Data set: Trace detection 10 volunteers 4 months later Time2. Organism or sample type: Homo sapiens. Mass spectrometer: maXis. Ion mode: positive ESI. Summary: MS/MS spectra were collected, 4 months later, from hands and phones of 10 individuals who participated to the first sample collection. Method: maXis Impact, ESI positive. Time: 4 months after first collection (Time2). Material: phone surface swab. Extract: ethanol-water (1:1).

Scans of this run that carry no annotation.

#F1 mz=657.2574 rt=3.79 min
mz,intensity
99.0951,6
133.0636,10
155.0683,7
167.0732,13
177.0841,7
181.0502,100
182.0569,16
184.0720,11
237.0100,6
272.1672,7
283.0875,7
315.1707,7
316.0917,7
339.1902,9
341.0989,6
343.1044,28
351.2109,6
365.1380,7
401.1833,7
406.7192,7
431.1617,7
433.1766,7
491.7029,8
577.8483,7
628.1249,9
654.4064,7
655.3541,22
655.3901,10

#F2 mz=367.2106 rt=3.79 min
mz,intensity
109.0303,27
133.0624,25
149.0681,25
155.1105,22
181.0424,42
183.9649,24
191.0667,25
193.0857,23
203.0591,24
209.1044,24
216.1239,24
221.1145,28
222.1130,24
251.2347,28
286.2866,27
309.1456,23
321.1789,27
327.0477,24
333.1823,30
338.7285,28
342.0883,25
348.0988,34
351.1624,27
357.1012,36
365.1430,43
365.1929,89
365.2299,42
367.2061,100

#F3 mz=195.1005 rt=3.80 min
mz,intensity
98.0026,15
112.9319,13
123.0822,10
124.9594,16
125.0907,13
152.9566,15
154.0193,5
169.0296,16
175.0595,20
185.0760,20
195.0975,100

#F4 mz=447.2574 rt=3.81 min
mz,intensity
89.0621,7
95.0870,11
124.0822,6
169.0943,6
189.1076,6
210.0523,6
210.1158,6
227.1300,7
245.1330,6
246.1441,6
259.0964,6
267.0922,5
271.2126,6
289.1223,7
303.1528,5
304.0960,6
306.0392,7
348.6645,6
376.2353,9
383.1783,6
389.2497,10
390.2481,6
413.2085,6
429.1955,11
432.2121,6
445.1713,6
445.2485,7
447.2564,100

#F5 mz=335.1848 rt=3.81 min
mz,intensity
109.0989,6
119.0900,6
121.0965,6
123.0402,6
134.0698,6
137.0590,7
138.0604,8
159.1218,6
165.0838,6
173.1033,8
177.0585,8
179.1062,6
195.0320,6
205.0862,7
221.0820,6
223.1286,7
231.0701,12
244.1343,8
258.0851,9
260.1146,8
271.1733,6
295.1259,6
297.1568,7
304.1203,5
319.2309,7
331.0984,7
333.1624,6
335.1831,100

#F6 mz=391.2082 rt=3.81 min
mz,intensity
95.0870,22
107.0465,21
111.0428,22
135.0811,22
135.1181,22
149.0213,29
180.0824,21
181.0424,20
190.1106,20
199.0941,25
202.0960,21
203.0875,26
204.1382,20
210.0811,22
249.0502,22
251.1253,41
279.1590,21
289.0613,25
306.1401,22
307.1159,22
315.1053,23
343.1198,25
354.2647,23
372.2121,25
373.1721,24
380.1598,26
389.1488,29
391.2124,100

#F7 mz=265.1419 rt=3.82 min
mz,intensity
97.1043,37
99.0417,23
102.9375,23
110.1031,33
123.1153,30
135.0811,37
137.0986,27
147.0412,35
151.1553,22
166.1492,33
173.0562,22
174.0645,30
187.0578,24
190.0584,44
205.0884,32
206.0849,23
210.1186,39
217.0866,48
220.0918,25
221.2004,29
222.1872,23
243.0968,31
245.0619,32
249.1573,35
250.0846,26
255.0471,32
259.0868,27
265.1422,100

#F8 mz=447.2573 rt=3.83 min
mz,intensity
97.1043,5
124.0756,4
159.0967,5
182.1259,4
188.1045,4
201.1070,5
211.0920,4
213.0570,5
215.1245,6
227.1306,6
243.1184,5
245.1392,7
249.1125,4
259.1157,4
277.1458,5
290.1960,6
313.1653,5
331.2140,4
369.2195,4
389.2473,12
412.1963,5
422.0692,5
429.2248,5
431.2289,9
445.2100,5
445.2550,9
445.3268,5
447.2582,100

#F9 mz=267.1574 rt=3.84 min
mz,intensity
85.1034,17
95.0851,15
109.0615,14
119.0878,14
124.1177,15
129.0571,14
135.1042,14
140.9753,18
161.0961,18
167.1075,12
171.1164,16
173.0091,12
190.1298,21
197.0467,17
207.0928,16
209.1074,16
209.1476,11
217.0349,17
230.1031,17
231.8634,17
249.1163,13
249.1522,26
250.1256,16
251.1465,14
260.9964,7
263.0775,17
264.7296,7
267.1593,100

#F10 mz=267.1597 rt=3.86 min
mz,intensity
95.0851,32
97.0965,26
111.0827,38
117.9785,30
121.1097,41
127.0797,34
139.0350,41
146.0751,33
148.9904,34
150.0832,35
151.0747,35
163.1182,40
171.1217,41
172.0889,34
173.1270,34
180.9435,29
195.1127,29
209.1074,39
215.0546,33
233.0621,41
241.0749,26
245.0589,58
248.1404,28
249.1487,100
250.1509,28
251.1591,26
251.1907,31
256.0717,34

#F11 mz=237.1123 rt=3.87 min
mz,intensity
119.0335,10
123.0381,8
138.8871,3
145.0594,8
155.9793,6
168.9728,1
175.9138,5
176.1197,10
192.0667,10
192.0970,12
195.0974,8
196.1063,9
198.0761,7
200.0895,11
202.0310,12
203.1074,11
226.1204,7
227.0730,15
231.1337,8
232.8342,5
237.1107,100

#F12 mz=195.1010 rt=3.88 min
mz,intensity
121.1469,26
123.0800,19
136.9892,27
139.0842,70
147.1161,43
151.1064,65
155.1279,65
160.0772,100
171.0305,58
173.0771,72
177.0295,64
179.1116,63

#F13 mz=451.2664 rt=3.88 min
mz,intensity
95.0909,9
121.0418,11
123.1264,11
147.1016,9
163.0674,9
180.1091,11
181.0512,11
203.0694,15
225.0891,9
237.1072,15
246.1536,10
258.0180,11
261.1443,10
273.1031,11
279.1691,12
289.2036,10
293.1429,10
296.1457,10
297.1123,10
302.1903,9
335.1447,10
391.1538,10
395.2224,10
396.2241,10
414.2353,14
449.2096,16
449.2574,31
451.2688,100

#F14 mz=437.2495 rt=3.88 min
mz,intensity
130.0924,18
148.0469,22
157.0923,23
173.0745,24
184.9895,19
209.0814,19
213.0135,20
218.0829,17
219.1422,19
227.1120,17
229.1230,18
233.0742,21
238.1144,24
259.0452,17
259.1573,20
266.1531,17
305.0756,19
307.1474,22
307.2172,17
313.1935,17
338.2234,18
351.1439,19
402.2445,17
417.2566,23
419.2481,24
435.2391,98
435.2673,75
437.2521,100

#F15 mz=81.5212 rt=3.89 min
mz,intensity
79.5211,100

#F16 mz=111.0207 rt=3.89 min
mz,intensity
79.0144,42
88.0084,51
90.0100,50
91.0306,46
96.0092,65
97.0128,61
99.0140,100
99.8952,22
100.0117,94
108.8683,11

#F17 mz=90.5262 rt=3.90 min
mz,intensity
76.9302,16
79.0180,100
81.0100,17
88.0226,35
89.0158,22

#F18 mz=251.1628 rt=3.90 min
mz,intensity
105.0679,11
127.1065,13
149.0900,10
153.0625,14
154.0737,14
188.0199,15
191.1218,10
192.0887,18
203.1102,12
205.0806,10
209.0757,11
209.0958,18
211.0920,15
227.0670,8
229.9884,9
232.0787,12
232.1636,9
233.1593,25
234.1601,13
236.1286,5
242.1018,16
249.0786,6
251.1622,100

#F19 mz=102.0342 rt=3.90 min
mz,intensity
75.0082,27
79.0185,72
82.0180,22
88.0240,100
91.0260,26
97.0278,20
100.0325,30
100.1221,9

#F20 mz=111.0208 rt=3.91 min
mz,intensity
79.0149,83
82.0234,16
87.0031,83
90.0043,88
91.0192,65
97.0357,91
98.0085,70
98.9585,100
98.9714,27
99.0200,77
99.8833,27
100.0119,67
100.0325,85
100.0524,16
101.1143,29
102.9497,61
109.0199,68

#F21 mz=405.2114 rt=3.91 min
mz,intensity
159.1344,28
161.0633,29
166.0569,31
167.0664,24
171.0986,23
195.0959,29
199.0974,92
202.0650,27
213.1157,24
221.0259,27
227.1328,28
231.1228,100
232.8403,25
245.1325,45
246.1373,24
249.0723,32
251.1317,23
289.1393,55
292.0705,29
318.2148,28
327.1198,24
333.6674,29
336.2718,23
369.2233,24
370.2029,31
387.1990,48
388.2133,43
403.2072,25

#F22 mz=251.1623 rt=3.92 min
mz,intensity
77.9055,10
121.0570,7
137.1126,6
151.0795,5
153.1388,9
158.0541,9
169.0736,9
175.1069,9
178.0716,8
181.0772,10
183.0321,7
187.1449,8
189.1076,11
189.1377,4
194.1131,6
200.0838,10
207.1004,8
220.0800,8
220.1095,9
228.9452,7
233.0468,6
233.1440,7
235.1631,10
239.0519,6
241.0902,8
245.0650,8
247.0818,5
251.1618,100

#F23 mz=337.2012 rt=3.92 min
mz,intensity
89.0608,8
123.0822,9
143.1124,8
159.0791,8
185.1004,8
211.1093,8
211.1527,10
219.0921,8
222.9443,8
227.1120,9
247.1381,7
249.1256,8
258.0531,9
263.1259,10
275.0675,14
278.2088,8
281.0810,7
291.1664,7
295.0746,8
303.1616,9
314.0851,10
319.1992,11
321.2360,7
326.1845,8
327.6564,10
335.1796,21
335.2196,14
337.1975,100

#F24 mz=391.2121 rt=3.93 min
mz,intensity
101.0302,18
109.1093,22
125.0983,30
126.0989,19
131.0544,17
171.1060,17
179.1408,17
195.1209,19
201.1268,18
217.1453,27
220.0830,19
228.1268,24
231.1222,28
241.0902,18
244.9030,19
245.1248,19
272.1968,20
325.6779,19
330.1359,18
352.1477,18
355.2113,18
371.1761,18
373.2312,23
374.1536,17
374.2306,36
375.2515,21
389.1925,69
391.2080,100

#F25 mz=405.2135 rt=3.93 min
mz,intensity
118.9771,22
119.0465,26
136.0473,24
143.0672,25
151.0714,25
157.0821,22
173.1426,22
175.1175,22
176.1408,25
199.0997,23
211.0891,26
213.1077,33
217.1049,59
217.1463,22
227.1251,41
231.1283,38
244.1207,34
246.1391,38
249.1068,23
263.1420,23
292.1317,28
302.1210,23
307.1424,22
359.2153,21
369.1908,34
383.6524,22
387.1971,100
388.1923,22

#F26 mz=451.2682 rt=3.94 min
mz,intensity
113.0991,10
137.0613,14
173.1373,11
179.1009,14
185.1194,10
203.1038,11
249.1476,10
251.1243,10
251.1583,12
261.1378,10
281.1632,10
290.1078,12
309.1317,12
333.1735,11
334.2092,10
335.1835,15
339.1720,10
363.1792,12
369.1735,10
370.1301,13
393.2307,22
419.1060,10
431.2422,10
431.7447,12
433.2625,13
436.2306,13
449.2574,43
451.2674,100

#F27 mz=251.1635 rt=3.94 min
mz,intensity
99.0417,13
99.1110,5
107.0897,14
113.0229,16
123.0807,17
125.0974,9
130.9997,10
135.0811,10
143.0505,10
146.9954,14
166.0825,14
188.0035,10
188.9789,8
189.0063,7
205.9478,4
209.1245,15
211.1064,3
221.0643,16
226.8781,7
227.1030,11
229.0897,14
229.1259,8
233.1534,9
241.0809,15
251.1628,100

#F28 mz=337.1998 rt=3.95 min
mz,intensity
93.0698,5
140.1094,5
143.1052,6
151.0990,5
156.1259,5
166.0902,6
169.0943,6
180.0984,6
180.9942,6
187.1041,4
191.1052,5
195.0959,6
220.9874,5
223.1303,6
225.1069,5
243.1154,6
245.0868,6
247.0911,6
279.1657,7
281.1510,5
303.1665,5
311.0802,5
319.1847,13
319.2238,5
320.1276,5
321.1354,6
335.1927,13
337.1982,100

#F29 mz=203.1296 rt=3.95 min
mz,intensity
83.0848,11
95.0870,14
109.1030,11
111.0826,53
121.1008,11
122.0114,15
129.0910,10
139.0771,47
140.0764,13
153.1019,10
157.0848,11
157.1226,24
158.0766,11
164.0753,16
166.0877,11
175.0910,12
175.0995,12
175.1074,14
178.1168,13
178.9624,12
185.1163,46
185.1410,14
186.1145,13
187.0714,7
189.0775,13
203.1285,100

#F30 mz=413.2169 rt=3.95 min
mz,intensity
95.0443,10
109.9925,10
163.0800,10
165.0863,11
183.0995,10
193.1161,13
196.0589,11
197.0775,11
207.1377,23
209.1763,11
211.1006,14
213.1151,11
217.0876,12
225.1129,10
240.1517,10
249.1884,12
274.0485,11
276.9190,11
296.2038,10
303.0939,10
309.1701,10
329.8069,15
351.2221,10
357.1173,12
396.2675,11
401.1554,11
411.1705,13
413.2164,100
